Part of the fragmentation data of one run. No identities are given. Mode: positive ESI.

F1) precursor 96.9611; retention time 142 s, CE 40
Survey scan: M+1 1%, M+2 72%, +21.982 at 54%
55.935 100
69.034 2
71.940 1

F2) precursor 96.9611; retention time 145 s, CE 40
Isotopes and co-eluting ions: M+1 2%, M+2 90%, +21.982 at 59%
55.935 100
69.034 2
69.045 1
71.940 1

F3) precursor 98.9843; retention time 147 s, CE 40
57.935 6
98.984 100

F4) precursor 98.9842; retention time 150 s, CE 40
57.935 7
98.984 100

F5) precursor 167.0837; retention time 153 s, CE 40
94.073 1
103.054 2
104.058 8
108.053 2
120.081 13
121.084 100
132.053 3
150.063 1

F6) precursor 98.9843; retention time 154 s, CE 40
57.935 8
98.984 100

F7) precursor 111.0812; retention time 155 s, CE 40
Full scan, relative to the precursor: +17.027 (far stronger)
55.037 1
57.052 7
68.997 1
83.049 1
83.059 1
83.958 1
86.050 1
101.069 36
106.004 1
111.081 100

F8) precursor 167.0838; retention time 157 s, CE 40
94.073 1
103.054 1
104.058 7
108.053 2
120.081 14
121.084 100
132.053 3
150.063 1

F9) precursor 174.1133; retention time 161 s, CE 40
51.940 6
55.935 12
56.935 5
67.935 3
72.937 5
90.948 6
96.938 4
102.948 3
105.935 3
106.936 3
110.078 7
113.964 11
114.948 4
119.951 6
123.945 9
124.946 4
127.104 100
128.108 12
128.951 7
129.951 3
129.955 4
131.974 8
132.959 16
145.967 2
146.961 10
147.963 8
163.978 8
174.113 3

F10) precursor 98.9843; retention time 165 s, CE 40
57.935 8
98.984 100

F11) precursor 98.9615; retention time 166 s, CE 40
57.935 100

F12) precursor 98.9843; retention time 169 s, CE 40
57.935 9
98.984 100

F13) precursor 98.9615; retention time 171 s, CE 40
57.935 100

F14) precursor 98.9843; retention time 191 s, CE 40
57.935 12
98.984 100

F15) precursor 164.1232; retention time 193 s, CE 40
55.935 100
71.929 26
72.937 29
73.945 13
74.953 7
89.940 11
90.948 41
91.956 18
104.963 4
105.935 84
107.951 10
108.958 9
118.943 11
119.950 6
122.090 4
123.945 93
125.961 12
133.084 4
134.090 7
135.946 5
136.106 27
136.953 12
137.112 29
145.084 4
146.090 5
148.953 4
149.961 14
164.123 75

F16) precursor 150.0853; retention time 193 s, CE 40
55.935 17
71.929 4
72.937 5
73.945 1
89.940 1
90.948 9
91.956 2
94.073 5
95.079 5
105.935 8
107.951 1
108.958 3
118.943 1
121.083 2
122.090 100
123.945 15
125.961 3
132.102 1
136.953 2
150.085 38

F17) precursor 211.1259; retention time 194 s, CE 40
121.084 2
122.087 2
122.090 6
123.093 18
124.100 8
135.094 2
136.106 1
137.109 4
138.116 4
146.087 1
147.095 2
148.101 6
149.073 1
149.079 5
149.109 15
150.083 15
150.115 5
151.089 65
152.095 26
164.120 6
165.105 1
165.127 4
174.082 6
175.089 4
176.095 1
192.093 29
193.099 100
194.106 48

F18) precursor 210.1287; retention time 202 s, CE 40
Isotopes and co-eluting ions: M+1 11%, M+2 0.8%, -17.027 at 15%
55.935 6
70.065 4
120.081 4
121.084 9
122.090 26
123.096 13
125.049 2
136.106 7
137.112 3
145.084 4
146.091 3
147.099 7
148.106 19
149.079 25
149.112 9
150.085 84
151.092 34
163.117 9
164.123 9
169.933 3
173.079 5
174.085 3
183.912 5
191.090 30
192.096 100
193.102 45
201.923 8
210.129 3

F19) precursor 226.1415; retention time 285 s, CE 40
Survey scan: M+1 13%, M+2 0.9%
136.062 1
184.930 1
194.115 100
226.141 24

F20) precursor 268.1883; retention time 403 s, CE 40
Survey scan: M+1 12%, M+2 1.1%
136.062 2
152.057 1
236.162 100
268.188 57

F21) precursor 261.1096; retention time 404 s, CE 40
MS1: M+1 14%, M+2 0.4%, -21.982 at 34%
86.096 1
192.911 1
210.922 1
220.906 2
261.110 100

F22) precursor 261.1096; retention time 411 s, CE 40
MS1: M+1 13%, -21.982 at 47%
86.097 1
192.912 1
220.906 1
238.917 1
261.110 100

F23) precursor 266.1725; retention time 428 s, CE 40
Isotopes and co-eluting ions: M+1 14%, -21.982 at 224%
266.173 100
266.206 1

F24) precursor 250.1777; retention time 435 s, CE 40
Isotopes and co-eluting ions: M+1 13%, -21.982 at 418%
52.031 1
67.038 1
120.162 2
158.086 2
250.178 100

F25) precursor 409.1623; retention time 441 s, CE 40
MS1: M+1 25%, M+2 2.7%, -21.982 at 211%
409.162 100
409.226 1

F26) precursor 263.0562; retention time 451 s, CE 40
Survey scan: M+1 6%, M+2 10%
67.054 5
73.920 3
74.894 3
81.070 6
91.054 3
95.086 4
101.981 3
107.085 3
109.101 3
119.994 3
174.128 8
209.934 3
215.273 3
235.087 8
245.227 6
263.056 100

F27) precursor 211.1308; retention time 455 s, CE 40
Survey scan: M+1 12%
55.055 12
69.070 12
70.065 43
81.070 21
86.097 17
93.070 16
95.049 12
95.086 29
129.920 12
183.150 21
211.131 100

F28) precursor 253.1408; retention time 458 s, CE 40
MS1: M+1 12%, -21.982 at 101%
57.070 3
68.878 2
75.044 3
95.086 3
98.984 5
133.065 3
147.117 2
174.128 8
196.061 2
197.064 4
235.206 3
236.172 4
253.141 100

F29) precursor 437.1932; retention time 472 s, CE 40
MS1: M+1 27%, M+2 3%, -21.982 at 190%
303.120 1
437.193 100

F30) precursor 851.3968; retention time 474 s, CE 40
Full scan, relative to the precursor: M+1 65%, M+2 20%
437.193 100

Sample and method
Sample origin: Mus musculus
MS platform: Thermo Q Exactive HF hybrid Orbitrap
Study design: Metabolomics of mouse brown adipose tissue after two days of cold exposure compared with room-temperature controls. The design asks how acute cold changes the brown fat metabolome in wild-type mice.
Genotype: wild type
Material: brown adipose tissue
Treatment: cold exposure 4 C
Time: 2 days
Method: positive mode, BEH C18
Title: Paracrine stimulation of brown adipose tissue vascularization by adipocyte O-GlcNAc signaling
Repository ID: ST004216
